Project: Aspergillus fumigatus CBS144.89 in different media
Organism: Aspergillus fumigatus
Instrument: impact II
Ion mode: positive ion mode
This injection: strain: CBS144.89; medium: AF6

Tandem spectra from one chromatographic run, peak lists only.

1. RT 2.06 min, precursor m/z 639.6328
{"mz": [119.0294, 133.0443, 135.0244, 149.0389, 157.1354, 178.9944, 199.1834, 209.0060, 213.2004, 241.2328, 307.1172, 309.2966, 310.1376, 311.3122, 312.3116, 313.2924, 329.3216, 330.3242, 371.3133, 507.3196, 605.4278, 606.4335],
 "i": [30, 35, 15, 22, 23, 26, 22, 16, 31, 18, 27, 14, 15, 100, 33, 20, 69, 32, 19, 21, 28, 32]}

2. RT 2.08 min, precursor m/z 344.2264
{"mz": [133.0800, 163.0303, 164.0387, 165.1587, 176.0531, 177.1074, 182.0495, 185.0504, 185.0854, 189.0487, 197.9576, 211.1382, 212.8524, 215.0620, 224.9801, 231.0602, 249.0744, 276.8922, 277.8918, 284.2898, 298.3045, 304.9236],
 "i": [100, 20, 15, 16, 16, 24, 21, 27, 16, 23, 15, 18, 17, 73, 17, 25, 15, 72, 21, 16, 17, 24]}

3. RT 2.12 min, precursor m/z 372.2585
{"mz": [129.0497, 146.9502, 167.0754, 170.0398, 173.0201, 190.0827, 203.0293, 207.0464, 214.0969, 229.0824, 231.0580, 241.0829, 250.9863, 261.0167, 266.8686, 270.0723, 272.0885, 290.9066, 291.9067, 304.9272, 318.9400, 323.8271],
 "i": [61, 46, 65, 39, 40, 43, 64, 52, 73, 45, 87, 44, 42, 73, 40, 49, 40, 55, 47, 100, 59, 45]}

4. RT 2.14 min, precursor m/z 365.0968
{"mz": [143.0438, 151.0903, 152.0652, 171.0713, 178.0820, 180.0611, 196.0588, 198.0021, 201.0827, 204.0614, 206.0758, 227.1224, 229.0787, 232.0562, 257.9469, 263.0846, 266.9879, 270.0704, 293.1105, 294.1112, 299.0734, 326.2954],
 "i": [12, 15, 23, 13, 26, 77, 14, 11, 16, 100, 17, 23, 13, 53, 16, 11, 12, 12, 44, 13, 10, 11]}

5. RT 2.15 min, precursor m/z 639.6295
{"mz": [119.0275, 127.0874, 129.1045, 149.0392, 157.1348, 171.1515, 213.1986, 241.2327, 295.2779, 296.2808, 311.3099, 312.3152, 313.2897, 329.3215, 330.3236, 371.3134, 404.9343, 405.3210, 453.1669, 605.4283, 606.4363, 639.6300],
 "i": [17, 15, 28, 40, 22, 21, 15, 20, 13, 13, 100, 27, 31, 95, 36, 15, 11, 10, 10, 14, 12, 17]}

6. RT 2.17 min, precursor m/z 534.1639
{"mz": [211.1406, 223.0793, 263.1007, 281.0519, 284.1208, 303.0808, 308.0899, 319.0636, 323.0234, 326.0193, 341.0211, 344.2729, 345.1920, 360.9625, 371.1232, 372.1067, 378.1174, 379.1240, 389.1297, 422.2407, 516.1461, 534.1580],
 "i": [33, 34, 28, 55, 31, 42, 29, 34, 28, 39, 37, 27, 35, 29, 31, 32, 71, 100, 30, 28, 36, 40]}

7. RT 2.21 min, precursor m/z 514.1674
{"mz": [152.0647, 164.0654, 179.0749, 193.0937, 204.1089, 215.9723, 227.0625, 248.1005, 259.0903, 262.1166, 271.0533, 272.0594, 273.0691, 284.1115, 290.1104, 291.1129, 308.1213, 310.1584, 315.9443, 334.1026, 352.1130, 353.1122],
 "i": [45, 34, 22, 48, 21, 34, 43, 100, 71, 27, 67, 25, 39, 23, 24, 28, 23, 21, 20, 28, 60, 20]}

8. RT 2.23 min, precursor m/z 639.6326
{"mz": [133.0448, 285.2556, 295.2809, 311.3112, 313.2930, 329.3219, 330.3232, 331.3024, 371.3149, 387.3116, 405.3210, 408.7709, 428.9171, 507.1257, 507.3189, 508.3205, 516.1227, 526.8183, 553.7864, 605.4291, 606.4336, 639.6319],
 "i": [2, 1, 1, 13, 2, 10, 4, 1, 6, 1, 1, 1, 1, 1, 5, 3, 1, 1, 1, 7, 3, 100]}

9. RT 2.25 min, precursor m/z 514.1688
{"mz": [142.0450, 152.0671, 193.0917, 194.0974, 215.9726, 227.0578, 230.0201, 241.0792, 248.1014, 249.1024, 259.0881, 265.1141, 271.0533, 273.0725, 274.9036, 290.1119, 294.0029, 306.1060, 308.1245, 327.9373, 329.8205, 352.1109],
 "i": [27, 34, 25, 27, 40, 47, 23, 34, 100, 31, 53, 24, 61, 43, 24, 80, 27, 29, 26, 25, 26, 72]}

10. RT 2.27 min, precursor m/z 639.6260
{"mz": [127.0881, 129.1052, 133.0442, 135.0231, 149.0394, 157.1339, 185.1673, 196.0611, 227.0202, 245.2278, 311.3107, 312.3151, 328.0782, 329.3214, 330.3225, 331.3229, 335.1920, 336.9460, 408.9801, 605.4258, 607.4318, 639.6351],
 "i": [17, 16, 81, 23, 41, 20, 32, 19, 16, 27, 100, 31, 18, 76, 32, 24, 23, 17, 23, 27, 18, 22]}

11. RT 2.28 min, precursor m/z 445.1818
{"mz": [149.0189, 167.0270, 240.0763, 254.0919, 256.1162, 269.0612, 310.1571, 313.9385, 314.9783, 326.9616, 328.1665, 330.0919, 330.1196, 331.8990, 331.9479, 332.9538, 334.9739, 347.1802, 381.1140, 387.2038, 443.4137, 445.1833],
 "i": [17, 21, 18, 16, 29, 59, 19, 20, 18, 22, 18, 19, 20, 19, 61, 42, 17, 17, 33, 17, 52, 100]}

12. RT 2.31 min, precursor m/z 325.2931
{"mz": [155.0293, 163.0331, 167.0655, 170.0523, 177.0488, 189.0852, 191.0623, 195.0604, 201.0440, 202.0466, 205.0450, 207.0588, 213.0709, 231.0620, 233.0384, 233.0580, 249.0356, 263.0547, 279.0921, 280.0955, 289.0378, 289.8958],
 "i": [18, 18, 10, 16, 12, 12, 14, 14, 31, 10, 11, 11, 14, 11, 13, 12, 11, 11, 100, 16, 12, 12]}

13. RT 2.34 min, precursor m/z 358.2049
{"mz": [214.1030, 219.9710, 224.0512, 229.0772, 261.0185, 267.0832, 270.0730, 290.9102, 291.0476, 293.0433, 304.9255, 308.1147, 308.9163, 313.3094, 320.0751, 322.9352, 325.2905, 326.2928, 331.3240, 340.9439, 341.0883, 341.1772],
 "i": [100, 26, 49, 27, 20, 18, 47, 21, 53, 42, 37, 19, 18, 28, 30, 64, 86, 37, 46, 24, 25, 24]}

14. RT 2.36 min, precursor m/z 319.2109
{"mz": [134.0548, 135.0388, 145.0964, 149.0905, 156.0251, 158.0543, 172.9718, 175.1435, 177.0891, 177.1211, 177.9298, 187.1428, 190.9287, 199.0718, 201.0424, 205.1534, 215.1402, 233.1500, 256.2616, 257.2656, 270.0759, 279.0905],
 "i": [31, 26, 41, 99, 22, 29, 25, 23, 61, 28, 22, 82, 25, 23, 38, 28, 36, 67, 64, 28, 29, 100]}

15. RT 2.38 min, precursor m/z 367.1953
{"mz": [137.1103, 148.0695, 165.0848, 177.0853, 178.0613, 187.1443, 188.9864, 192.9560, 193.0531, 204.0271, 205.1524, 207.0602, 215.1383, 233.1508, 247.0554, 251.1598, 252.2780, 257.9476, 265.1778, 283.1873, 318.9413, 322.9325],
 "i": [33, 29, 60, 45, 30, 47, 32, 32, 35, 35, 43, 36, 39, 75, 31, 100, 30, 30, 39, 41, 35, 31]}

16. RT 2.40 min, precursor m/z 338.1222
{"mz": [149.9929, 196.0568, 221.9784, 224.0596, 228.9643, 229.9499, 233.0419, 239.9895, 247.0557, 247.9634, 275.0512, 281.0613, 282.2771, 290.9091, 293.0631, 294.0628, 302.0952, 308.9182, 322.1387, 323.2763, 325.2907, 336.1959],
 "i": [21, 16, 16, 17, 20, 20, 25, 21, 19, 23, 29, 21, 45, 30, 100, 18, 17, 19, 26, 18, 38, 19]}

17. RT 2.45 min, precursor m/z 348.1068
{"mz": [127.0884, 171.1510, 185.1678, 189.1621, 199.1842, 213.1991, 215.0622, 217.1945, 227.1958, 227.2146, 241.2319, 255.2480, 259.2433, 269.2653, 283.2794, 294.9048, 309.2956, 311.3110, 312.3128, 329.3220, 330.3250, 348.1020],
 "i": [6, 4, 3, 3, 4, 3, 4, 3, 3, 4, 5, 2, 4, 2, 4, 4, 6, 100, 8, 90, 9, 5]}

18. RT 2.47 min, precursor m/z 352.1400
{"mz": [127.0890, 143.1192, 171.1513, 185.1674, 199.1834, 203.1779, 213.1992, 227.2151, 241.2314, 245.2265, 251.2704, 255.2487, 259.2434, 301.2901, 309.2946, 311.3115, 312.3137, 313.3117, 329.3220, 330.3243, 331.3254, 347.3321],
 "i": [2, 2, 4, 5, 4, 3, 4, 4, 7, 3, 4, 3, 4, 3, 6, 100, 23, 4, 89, 19, 6, 3]}

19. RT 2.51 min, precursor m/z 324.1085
{"mz": [127.0132, 133.0440, 142.0502, 143.0454, 155.0049, 168.0315, 169.0243, 169.9602, 172.0233, 172.9883, 180.9746, 185.8556, 187.0368, 190.9274, 191.0290, 195.0229, 201.0485, 208.0245, 223.1135, 279.0447, 279.0903, 280.0929],
 "i": [17, 30, 31, 100, 8, 9, 19, 11, 8, 8, 8, 8, 22, 14, 10, 8, 35, 8, 9, 8, 93, 17]}

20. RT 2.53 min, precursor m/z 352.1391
{"mz": [127.0875, 157.1351, 171.1511, 185.1662, 189.1626, 199.1839, 213.1999, 227.2148, 231.2112, 241.2296, 245.2273, 255.2470, 259.2431, 273.2581, 283.2783, 309.2942, 311.3108, 312.3136, 313.3109, 329.3220, 330.3248, 331.3220],
 "i": [6, 3, 4, 3, 3, 4, 4, 4, 3, 5, 3, 3, 4, 3, 4, 9, 100, 24, 3, 97, 27, 4]}

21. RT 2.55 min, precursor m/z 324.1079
{"mz": [127.0145, 133.0438, 142.0486, 143.0291, 143.0459, 187.0365, 189.0523, 195.1077, 201.0508, 207.0600, 219.0515, 220.0332, 223.0667, 229.0472, 233.0753, 249.0176, 258.0726, 274.9144, 279.0905, 280.0947, 291.9040, 310.1634],
 "i": [14, 42, 26, 12, 69, 21, 15, 20, 32, 16, 14, 15, 12, 14, 13, 12, 22, 15, 100, 26, 13, 12]}

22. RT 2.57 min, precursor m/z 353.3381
{"mz": [146.0379, 153.0489, 163.9719, 169.9045, 194.0431, 206.9655, 210.0767, 211.0574, 220.0550, 221.9640, 225.0378, 239.0517, 242.0798, 246.0734, 247.0547, 261.0363, 267.0844, 280.1306, 287.1335, 289.1493, 304.9260, 335.1580],
 "i": [39, 52, 38, 43, 40, 52, 36, 52, 46, 37, 40, 35, 53, 53, 39, 35, 41, 51, 39, 50, 100, 54]}

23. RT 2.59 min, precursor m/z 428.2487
{"mz": [133.0810, 141.9666, 149.0386, 155.0664, 155.1020, 175.0809, 217.1016, 220.9793, 224.0832, 242.9796, 243.0519, 244.0555, 246.0726, 246.9349, 261.1281, 283.0575, 297.1425, 336.8597, 340.2386, 351.1258, 354.8708, 358.2523],
 "i": [78, 45, 54, 40, 43, 68, 43, 42, 47, 49, 37, 39, 47, 38, 46, 45, 100, 64, 46, 44, 70, 85]}

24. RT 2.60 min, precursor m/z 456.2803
{"mz": [147.0764, 197.0444, 198.0287, 200.8641, 205.0472, 210.1009, 217.1029, 224.1208, 226.0635, 232.0397, 240.0754, 241.0843, 246.0812, 254.0945, 262.9189, 274.9323, 293.8007, 296.1369, 310.1590, 311.1637, 340.2401, 416.2251],
 "i": [27, 31, 42, 35, 26, 28, 48, 27, 27, 31, 41, 31, 30, 100, 26, 35, 29, 33, 39, 33, 52, 32]}

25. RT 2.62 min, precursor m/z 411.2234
{"mz": [155.0654, 182.0220, 195.1191, 198.0316, 212.0441, 217.1030, 238.0818, 240.0778, 271.1522, 283.9018, 310.1575, 328.1686, 340.2454, 341.0842, 346.1762, 358.2492, 364.1892, 369.1965, 370.2024, 372.8833, 387.2046, 391.1810],
 "i": [42, 36, 51, 44, 37, 37, 32, 65, 68, 55, 57, 56, 73, 41, 35, 63, 48, 100, 62, 56, 74, 34]}

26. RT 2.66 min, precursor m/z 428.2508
{"mz": [129.0501, 133.0459, 133.0798, 155.1020, 169.9993, 173.0218, 189.0302, 201.0738, 212.9322, 217.1065, 225.8938, 232.0578, 238.1048, 248.9224, 285.0554, 287.1507, 295.1928, 312.1065, 313.2034, 336.8613, 358.2502, 411.2204],
 "i": [51, 55, 50, 67, 58, 47, 55, 53, 100, 49, 55, 68, 61, 47, 57, 47, 90, 52, 63, 53, 55, 55]}

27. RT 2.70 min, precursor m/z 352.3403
{"mz": [127.0883, 171.1517, 185.1681, 194.0433, 199.1839, 213.2000, 227.2148, 231.2087, 241.2316, 245.2249, 251.2708, 259.2422, 283.2784, 291.0465, 309.2954, 311.3109, 312.3142, 313.3107, 329.3221, 330.3239, 331.3254, 352.3375],
 "i": [4, 3, 4, 6, 4, 4, 3, 3, 7, 5, 3, 5, 3, 3, 9, 100, 28, 5, 99, 28, 3, 40]}

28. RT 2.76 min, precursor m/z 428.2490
{"mz": [127.0335, 131.0643, 133.0444, 133.0804, 137.0552, 145.0815, 155.0651, 173.0753, 175.0895, 177.1070, 199.0908, 230.0203, 233.9781, 240.0777, 243.1170, 261.1289, 287.1480, 305.1572, 336.8594, 367.1938, 411.2229, 412.2234],
 "i": [10, 25, 13, 74, 12, 17, 100, 25, 11, 39, 25, 13, 13, 10, 20, 35, 13, 13, 14, 16, 24, 12]}

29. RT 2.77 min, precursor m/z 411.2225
{"mz": [111.0369, 141.9648, 155.9805, 169.9950, 175.0945, 198.0330, 212.0451, 220.9974, 221.9566, 223.9083, 235.0468, 240.0779, 254.0900, 265.1181, 272.0960, 279.2160, 287.9139, 297.2028, 315.8538, 324.9029, 351.1051, 356.8658],
 "i": [38, 40, 54, 61, 50, 50, 100, 63, 44, 39, 39, 43, 54, 39, 46, 63, 44, 42, 40, 39, 43, 45]}

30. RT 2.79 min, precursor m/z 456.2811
{"mz": [133.0809, 155.0657, 184.0125, 195.1169, 199.0923, 200.0976, 212.0449, 238.0276, 243.1190, 244.0029, 246.0395, 254.0947, 255.1193, 266.1665, 267.1040, 268.1095, 272.9556, 276.0842, 281.1987, 310.1561, 411.2226, 412.2256],
 "i": [47, 78, 50, 71, 72, 45, 47, 56, 99, 45, 44, 61, 49, 90, 50, 58, 53, 51, 64, 84, 100, 68]}

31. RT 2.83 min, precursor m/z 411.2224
{"mz": [155.0637, 169.9990, 174.9783, 182.1149, 184.0145, 187.9815, 198.0294, 200.9746, 201.9518, 211.9114, 212.0463, 220.9123, 226.0627, 228.8695, 235.0470, 250.0986, 281.2041, 309.0469, 316.1358, 328.0427, 336.8593, 340.2414],
 "i": [88, 58, 54, 51, 78, 48, 99, 51, 55, 47, 83, 49, 63, 57, 48, 58, 83, 72, 56, 78, 72, 100]}

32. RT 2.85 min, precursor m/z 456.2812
{"mz": [133.0822, 155.0663, 172.1274, 173.0754, 175.0923, 184.0104, 211.1389, 212.0461, 219.9608, 240.0787, 242.9442, 243.1195, 248.0325, 254.0659, 254.0951, 257.9591, 310.1587, 338.8899, 367.1451, 367.1938, 368.2733, 411.2211],
 "i": [82, 51, 48, 79, 79, 52, 91, 53, 60, 89, 46, 48, 48, 59, 67, 45, 63, 57, 45, 45, 48, 100]}

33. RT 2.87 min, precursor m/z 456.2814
{"mz": [155.0659, 155.1003, 169.9969, 211.1380, 213.1078, 227.0622, 228.0612, 228.9666, 240.0769, 244.9076, 254.0920, 268.1108, 286.9118, 295.0904, 298.8508, 310.1572, 323.1707, 323.2235, 340.2437, 351.0447, 411.2197, 422.7973],
 "i": [56, 51, 72, 50, 52, 66, 46, 50, 59, 66, 73, 100, 53, 44, 53, 62, 72, 49, 66, 49, 82, 46]}

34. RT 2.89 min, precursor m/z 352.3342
{"mz": [165.0494, 169.1346, 172.8586, 173.9816, 179.0345, 181.9848, 190.0470, 190.9353, 192.0973, 194.1020, 201.0323, 210.0761, 220.0860, 225.0405, 227.1987, 228.1998, 235.9002, 242.9835, 260.9938, 277.1223, 304.9236, 336.1965],
 "i": [41, 38, 36, 43, 35, 38, 41, 48, 85, 42, 42, 78, 40, 39, 100, 63, 44, 48, 34, 44, 52, 41]}

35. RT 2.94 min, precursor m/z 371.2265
{"mz": [137.9593, 154.0014, 160.9854, 165.0862, 177.9864, 178.9474, 200.9798, 205.0472, 213.9214, 214.0978, 218.0804, 219.0238, 226.0452, 229.0443, 238.0645, 257.9455, 290.9077, 304.9238, 306.9237, 318.9406, 319.9428, 322.9308],
 "i": [29, 34, 34, 29, 54, 27, 28, 28, 24, 32, 46, 26, 32, 25, 25, 26, 26, 100, 25, 24, 24, 24]}

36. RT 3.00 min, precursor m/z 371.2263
{"mz": [133.0791, 134.0546, 146.1232, 159.0853, 167.9124, 185.0491, 190.8655, 195.0666, 199.1026, 212.9371, 214.0999, 218.0772, 230.0189, 232.1107, 235.0569, 240.9978, 255.9631, 256.9000, 267.8096, 304.9240, 318.9411, 337.8623],
 "i": [51, 48, 49, 42, 44, 51, 62, 60, 44, 42, 61, 45, 47, 57, 51, 66, 47, 43, 44, 100, 81, 51]}

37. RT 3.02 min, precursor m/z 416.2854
{"mz": [133.0805, 149.0179, 177.1059, 188.0062, 198.0225, 203.9459, 210.0774, 211.0582, 220.9947, 221.0759, 221.1341, 229.9240, 230.0201, 243.0525, 251.9382, 255.0206, 275.0786, 293.0888, 303.0752, 303.9471, 311.0654, 337.1822],
 "i": [89, 85, 98, 64, 40, 48, 43, 39, 41, 43, 53, 43, 46, 69, 41, 51, 63, 42, 100, 42, 45, 40]}

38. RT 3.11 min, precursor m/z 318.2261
{"mz": [121.0942, 131.0799, 135.0745, 143.0805, 145.0954, 151.0699, 155.0805, 157.0967, 159.0752, 159.1117, 160.1155, 165.0857, 169.0956, 171.1116, 177.0869, 182.1036, 187.1437, 191.1033, 191.1389, 197.1282, 215.1391, 233.1511],
 "i": [20, 18, 30, 16, 18, 17, 20, 23, 17, 100, 21, 24, 15, 21, 21, 15, 30, 15, 34, 42, 18, 36]}

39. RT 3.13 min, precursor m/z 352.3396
{"mz": [125.0710, 143.1193, 156.9876, 163.9725, 169.0117, 172.9758, 177.0864, 186.9694, 192.0987, 194.0418, 200.0436, 201.9902, 204.8911, 213.2000, 224.9727, 227.1968, 228.1992, 262.0251, 277.8959, 280.1310, 304.9221, 336.1948],
 "i": [28, 32, 22, 24, 22, 23, 22, 25, 45, 28, 32, 34, 23, 24, 28, 100, 36, 22, 27, 32, 26, 33]}

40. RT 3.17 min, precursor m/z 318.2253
{"mz": [131.0794, 137.0916, 143.0798, 144.0881, 145.0972, 147.0751, 151.0700, 155.0813, 157.0959, 159.0745, 159.1121, 160.1157, 169.0974, 173.0921, 173.1281, 177.0855, 187.1444, 191.1369, 197.1292, 215.1382, 233.1494, 265.1759],
 "i": [34, 20, 19, 18, 34, 41, 29, 22, 32, 22, 100, 21, 26, 18, 24, 18, 21, 39, 31, 26, 46, 20]}

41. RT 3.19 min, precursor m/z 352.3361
{"mz": [127.0875, 151.0424, 155.0421, 166.9797, 171.9659, 182.0238, 183.9008, 189.0204, 192.0962, 194.9702, 201.1578, 210.1098, 219.9531, 219.9710, 220.0563, 225.8707, 227.1976, 233.9682, 240.9809, 252.9816, 279.0938, 283.0776],
 "i": [69, 38, 40, 60, 48, 45, 39, 50, 63, 48, 45, 54, 51, 98, 51, 46, 100, 55, 40, 39, 43, 54]}

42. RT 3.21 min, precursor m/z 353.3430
{"mz": [127.0889, 167.9324, 169.1362, 169.8981, 171.1529, 183.1523, 185.1663, 187.9668, 192.0987, 208.8785, 219.9544, 219.9774, 224.0691, 225.0420, 227.1949, 249.8393, 250.9977, 273.0694, 280.1317, 304.9243, 318.9382, 336.1954],
 "i": [40, 26, 22, 23, 26, 25, 30, 25, 50, 29, 34, 26, 25, 29, 45, 25, 22, 26, 27, 100, 31, 36]}

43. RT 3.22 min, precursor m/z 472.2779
{"mz": [135.0230, 169.9956, 170.9699, 173.0777, 198.0287, 217.1034, 221.0771, 226.0621, 235.9845, 238.1044, 243.9278, 246.9377, 255.0326, 256.9170, 266.8937, 273.9119, 281.9922, 310.1576, 312.0492, 351.8192, 367.1337, 415.2050],
 "i": [55, 58, 54, 70, 66, 59, 66, 61, 59, 61, 65, 56, 53, 54, 56, 55, 54, 100, 61, 59, 54, 58]}

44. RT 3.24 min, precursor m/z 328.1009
{"mz": [127.0883, 174.9882, 176.9853, 181.9852, 183.0976, 189.0849, 209.0411, 223.0560, 237.0007, 251.0516, 254.8644, 267.2666, 279.0913, 280.0936, 285.2770, 295.0424, 297.2602, 303.2892, 307.0429, 311.3132, 325.2895, 326.2963],
 "i": [14, 30, 23, 14, 28, 14, 16, 13, 22, 41, 20, 23, 42, 15, 100, 13, 17, 19, 29, 23, 85, 35]}

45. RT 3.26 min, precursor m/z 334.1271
{"mz": [151.0915, 170.1134, 194.0742, 195.0843, 221.9122, 221.9796, 227.1992, 239.9881, 247.9610, 254.8652, 255.2300, 261.1069, 272.8807, 274.1046, 276.8918, 290.8855, 300.8684, 316.1180, 330.0907, 331.0956, 331.2171, 334.1272],
 "i": [8, 4, 4, 25, 4, 12, 4, 6, 4, 4, 6, 4, 5, 5, 4, 4, 5, 6, 11, 12, 5, 100]}

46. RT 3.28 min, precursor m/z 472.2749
{"mz": [189.0854, 335.8918, 339.1921, 354.9566, 358.0004, 368.8133, 373.0899, 374.2120, 384.8331, 387.2074, 390.0081, 392.2196, 410.1493, 420.8420, 436.8929, 448.1960, 454.1399, 455.2489, 456.2532, 459.3004, 470.1979, 472.2771],
 "i": [42, 11, 22, 11, 11, 11, 14, 10, 12, 10, 14, 19, 10, 11, 12, 11, 12, 100, 27, 13, 11, 46]}

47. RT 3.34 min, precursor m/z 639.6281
{"mz": [119.0294, 133.0451, 149.0397, 171.1523, 178.9949, 185.1697, 213.1983, 231.2090, 241.2319, 255.2479, 259.2433, 273.2607, 283.2799, 307.1183, 309.2960, 311.3105, 312.3136, 313.2884, 329.3225, 330.3226, 331.3015, 605.4272],
 "i": [81, 36, 58, 30, 19, 20, 20, 19, 21, 15, 18, 21, 19, 20, 32, 71, 41, 21, 100, 46, 24, 21]}

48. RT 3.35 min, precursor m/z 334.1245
{"mz": [123.1109, 149.9918, 151.0916, 164.0001, 166.9236, 169.0440, 170.9090, 182.0374, 185.1210, 198.0359, 201.9883, 205.0437, 207.0289, 207.0444, 211.1427, 224.0661, 225.0403, 245.9892, 255.2289, 293.1078, 318.1734, 331.0947],
 "i": [35, 53, 36, 50, 39, 52, 36, 34, 37, 35, 35, 35, 52, 35, 35, 35, 92, 35, 100, 35, 35, 55]}

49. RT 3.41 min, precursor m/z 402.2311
{"mz": [140.9811, 168.0207, 193.8960, 196.9368, 198.9586, 208.8997, 215.0148, 215.0823, 216.0847, 219.9746, 232.1085, 238.1048, 242.1240, 244.8977, 253.0857, 254.8659, 266.0794, 279.2088, 285.9776, 295.1893, 357.8244, 383.2234],
 "i": [37, 37, 49, 100, 40, 42, 38, 46, 42, 42, 49, 44, 38, 44, 38, 56, 38, 37, 42, 43, 38, 38]}

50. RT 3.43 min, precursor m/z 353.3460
{"mz": [127.0886, 139.1425, 143.1199, 157.1356, 171.1522, 185.1674, 199.1825, 213.1991, 227.2158, 231.2113, 241.2309, 255.2458, 259.2428, 283.2765, 304.9243, 309.2949, 311.3105, 312.3156, 313.3083, 322.9358, 329.3221, 330.3250],
 "i": [27, 14, 12, 13, 28, 12, 14, 22, 16, 11, 23, 13, 23, 16, 24, 14, 100, 26, 13, 15, 97, 41]}

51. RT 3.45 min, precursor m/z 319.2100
{"mz": [128.9598, 132.9581, 135.0728, 145.0961, 153.9067, 154.9144, 174.1077, 177.0867, 178.9142, 181.0260, 190.9276, 196.8815, 197.1276, 203.0462, 205.1549, 216.0369, 229.0725, 256.2606, 260.8996, 274.9104, 279.0911, 304.9240],
 "i": [25, 30, 34, 43, 24, 32, 27, 44, 23, 25, 34, 23, 54, 24, 34, 26, 34, 100, 32, 31, 91, 52]}

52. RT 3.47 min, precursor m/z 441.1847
{"mz": [226.0618, 240.0781, 266.1692, 269.1122, 295.0686, 310.1562, 311.1598, 327.9216, 328.1681, 331.9501, 339.1938, 341.0203, 346.1816, 356.1658, 369.1957, 386.2853, 397.1896, 397.2281, 399.1976, 400.1909, 415.2378, 416.2060],
 "i": [11, 23, 11, 11, 30, 100, 17, 12, 44, 19, 13, 23, 16, 11, 26, 23, 43, 25, 12, 10, 19, 12]}

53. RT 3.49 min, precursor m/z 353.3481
{"mz": [127.0878, 139.0734, 155.1176, 168.0621, 168.0744, 174.8929, 181.0127, 198.9259, 205.9994, 213.8649, 217.9994, 219.0748, 219.9708, 225.0396, 227.1973, 234.0731, 243.8435, 245.0375, 267.8888, 280.1297, 290.9086, 304.9247],
 "i": [18, 13, 17, 26, 19, 14, 16, 18, 14, 14, 13, 18, 13, 24, 17, 18, 19, 19, 14, 22, 38, 100]}

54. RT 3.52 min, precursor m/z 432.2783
{"mz": [175.0903, 221.9791, 231.0564, 299.9252, 308.1618, 316.9819, 319.9498, 334.2487, 335.2558, 340.2410, 350.8726, 358.2520, 363.1753, 368.8883, 382.9000, 393.2090, 397.1021, 411.2226, 412.2256, 413.2252, 415.1142, 432.2799],
 "i": [8, 9, 10, 8, 9, 8, 14, 9, 8, 9, 9, 9, 8, 8, 16, 12, 17, 100, 76, 13, 10, 8]}

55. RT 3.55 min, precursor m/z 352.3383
{"mz": [159.1120, 163.0346, 164.9826, 165.0730, 171.1524, 184.8523, 204.0984, 216.0671, 217.9570, 219.9741, 224.0664, 225.0403, 225.1990, 237.9284, 241.0822, 243.0249, 245.0645, 275.0571, 278.8945, 289.0678, 290.9113, 336.1943],
 "i": [36, 40, 36, 37, 80, 36, 40, 46, 40, 66, 44, 52, 56, 41, 45, 37, 38, 40, 45, 100, 81, 37]}

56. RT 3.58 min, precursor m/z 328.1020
{"mz": [174.9869, 176.9860, 183.0971, 185.1680, 215.1961, 217.0464, 231.0591, 267.2662, 270.2815, 279.0892, 283.1715, 284.2920, 285.2775, 286.2815, 293.2099, 307.0421, 307.1302, 311.3129, 325.0553, 325.1356, 325.2910, 326.2924],
 "i": [18, 15, 37, 10, 9, 9, 9, 10, 13, 18, 11, 12, 100, 23, 10, 9, 9, 22, 12, 13, 58, 12]}

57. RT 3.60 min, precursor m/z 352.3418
{"mz": [113.0726, 127.0881, 145.0592, 172.9762, 173.9834, 188.0165, 192.0975, 208.9661, 211.1395, 216.9557, 218.0777, 219.9712, 222.0819, 225.8877, 227.1967, 241.0823, 246.0520, 256.2625, 265.0664, 278.8930, 279.1128, 290.0733],
 "i": [57, 39, 54, 57, 86, 55, 64, 39, 60, 39, 53, 56, 42, 40, 100, 50, 39, 40, 46, 44, 42, 56]}

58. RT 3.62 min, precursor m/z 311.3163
{"mz": [147.1107, 148.9724, 165.9435, 179.0001, 192.0606, 195.0990, 203.0307, 204.9885, 213.9932, 217.1901, 219.2099, 221.1868, 222.9652, 247.0589, 247.1638, 251.2329, 252.0831, 254.8646, 256.2617, 277.2141, 279.2295, 290.9108],
 "i": [24, 24, 33, 27, 25, 30, 27, 31, 24, 22, 26, 33, 25, 27, 24, 34, 21, 35, 57, 29, 100, 56]}

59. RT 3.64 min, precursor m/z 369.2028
{"mz": [121.0954, 165.0859, 179.0280, 192.9559, 196.0586, 197.0634, 199.1675, 227.1208, 229.0457, 236.9522, 243.9608, 246.0558, 257.0415, 271.0574, 273.0568, 274.0658, 289.0712, 304.9255, 307.1276, 316.0829, 318.9406, 319.9410],
 "i": [26, 35, 26, 26, 36, 26, 23, 23, 24, 29, 51, 34, 25, 23, 25, 33, 39, 100, 25, 57, 43, 48]}

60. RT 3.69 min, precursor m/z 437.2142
{"mz": [127.9866, 141.9651, 184.0128, 198.0299, 202.0226, 207.0262, 226.0580, 231.0600, 242.8309, 243.0538, 244.0566, 254.0952, 257.1294, 261.0670, 266.1684, 281.0863, 310.1587, 350.8797, 351.8757, 364.8894, 382.9066, 386.9006],
 "i": [45, 59, 100, 57, 53, 41, 43, 82, 45, 77, 42, 55, 39, 40, 46, 40, 47, 62, 50, 48, 39, 40]}

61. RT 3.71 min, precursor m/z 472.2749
{"mz": [133.0815, 155.0649, 177.1070, 196.0136, 217.1040, 222.1120, 226.9343, 235.1163, 244.8207, 255.8636, 261.9012, 266.0286, 268.0989, 286.0605, 286.9687, 293.1234, 297.9183, 299.2146, 401.8042, 407.7998, 415.8724, 429.8492],
 "i": [59, 33, 29, 23, 100, 20, 25, 21, 19, 20, 22, 19, 19, 21, 18, 19, 18, 27, 18, 22, 18, 23]}

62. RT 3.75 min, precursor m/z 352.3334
{"mz": [127.0882, 185.1676, 199.1840, 213.2005, 227.2156, 231.2110, 241.2312, 245.2265, 255.2463, 259.2434, 283.2783, 291.0494, 309.2951, 310.2981, 311.3106, 312.3140, 313.3128, 329.3220, 330.3243, 331.3228, 347.3314, 352.3380],
 "i": [5, 3, 3, 3, 7, 4, 4, 3, 3, 5, 5, 3, 9, 3, 89, 21, 4, 100, 29, 4, 4, 35]}

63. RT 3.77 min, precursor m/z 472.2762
{"mz": [111.0391, 129.0490, 133.0804, 142.0021, 143.0637, 155.0653, 157.0812, 165.0853, 177.1072, 178.0496, 217.1024, 239.0900, 243.1201, 261.1319, 264.0502, 266.1682, 272.9892, 291.1106, 310.1561, 382.9146, 402.9785, 428.8500],
 "i": [17, 30, 100, 21, 18, 71, 20, 18, 84, 17, 78, 17, 27, 69, 19, 17, 18, 18, 33, 23, 21, 23]}
